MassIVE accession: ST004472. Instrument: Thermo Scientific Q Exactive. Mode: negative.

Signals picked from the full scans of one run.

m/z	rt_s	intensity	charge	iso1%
762.960	853	4.0e5	-	-
553.987	853	3.4e5	-	-
657.496	853	3.2e5	-	-
926.965	853	3.1e5	-	-
658.974	853	3.1e5	-	-
709.978	853	2.6e5	-	-
635.962	853	2.5e5	-	-
351.993	853	2.5e5	-	-
704.993	853	2.4e5	-	-
435.151	853	2.4e5	-	-
860.994	853	1.2e5	-	-
486.005	854	9.4e5	-	-
813.014	854	8.9e5	-	-
280.978	854	8.7e5	-	-
387.275	854	8.6e5	-	-
404.997	854	7.9e5	-	-
533.990	854	4.8e5	-	-
413.169	854	4.2e5	-	-
778.991	854	3.5e5	-	-
627.975	854	3.3e5	-	-
263.475	854	3.0e5	-	-
201.020	854	2.7e5	-	-
576.998	854	2.3e5	-	-
592.028	854	2.3e5	-	-
113.024	854	2.1e5	-	-
550.619	854	1.9e5	-	-
141.966	855	5.2e5	-	-
353.149	855	3.8e5	-	-
735.938	855	3.5e5	-	-
844.962	855	2.9e5	-	-
735.005	855	2.5e5	-	-
791.980	855	2.2e5	-	-
673.027	855	2.2e5	-	-
822.980	855	1.3e5	-	-
596.051	855	1.1e5	-	-
425.081	857	4.9e5	-	-
447.062	857	4.8e5	-	-
795.961	857	4.4e5	-	-
479.479	857	3.9e5	-	-
817.941	857	3.5e5	-	-
780.500	857	3.4e5	-	-
613.475	857	2.7e5	-	-
977.020	857	2.7e5	-	-
741.004	857	2.4e5	-	-
113.993	857	1.4e5	-	-
572.473	857	1.4e5	-	-
645.475	858	5.2e5	2	59
276.949	858	5.2e5	-	-
520.481	858	4.8e5	-	-
602.483	858	4.3e5	-	-
550.450	858	3.8e5	-	-
358.953	858	3.8e5	-	-
469.344	858	3.7e5	-	-
591.451	858	3.3e5	-	-
294.983	858	3.2e5	-	-
480.968	858	3.2e5	-	-
258.912	858	2.5e5	-	-
200.972	858	2.4e5	-	-
295.004	858	1.5e5	-	-
352.212	858	1.4e5	-	-
790.948	858	1.4e5	-	-
626.943	859	7.5e5	-	-
427.445	859	4.7e5	-	-
643.485	859	4.0e5	-	-
738.960	859	3.6e5	-	-
154.928	859	3.4e5	-	-
632.453	859	3.1e5	-	-
438.478	859	2.9e5	-	-
191.020	859	2.7e5	-	-
766.490	859	2.7e5	-	-
686.881	859	2.7e5	-	-
368.553	859	2.4e5	-	-
531.472	859	1.3e5	-	-
330.999	859	1.1e5	-	-
96.940	860	6.1e5	-	-
468.712	860	4.6e5	-	-
561.482	860	4.2e5	-	-
429.023	860	2.6e5	-	-
78.936	860	1.9e5	-	-
220.899	862	3.6e5	-	-
462.853	862	3.5e5	-	-
604.878	862	3.4e5	-	-
509.448	862	3.4e5	-	-
176.935	862	3.3e5	-	-
648.842	862	3.2e5	-	-
544.038	862	3.1e5	-	-
626.859	862	2.9e5	-	-
544.857	862	2.7e5	-	-
306.197	862	1.9e5	-	-
316.059	863	9.1e5	-	-
398.021	863	8.9e5	-	-
521.024	863	8.6e5	-	-
194.946	863	7.9e5	-	-
509.990	863	6.9e5	-	-
305.570	863	6.6e5	-	-
198.918	863	6.3e5	-	-
532.016	863	5.9e5	-	-
730.845	863	5.6e5	-	-
238.910	863	5.6e5	-	-
98.974	863	5.5e5	-	-
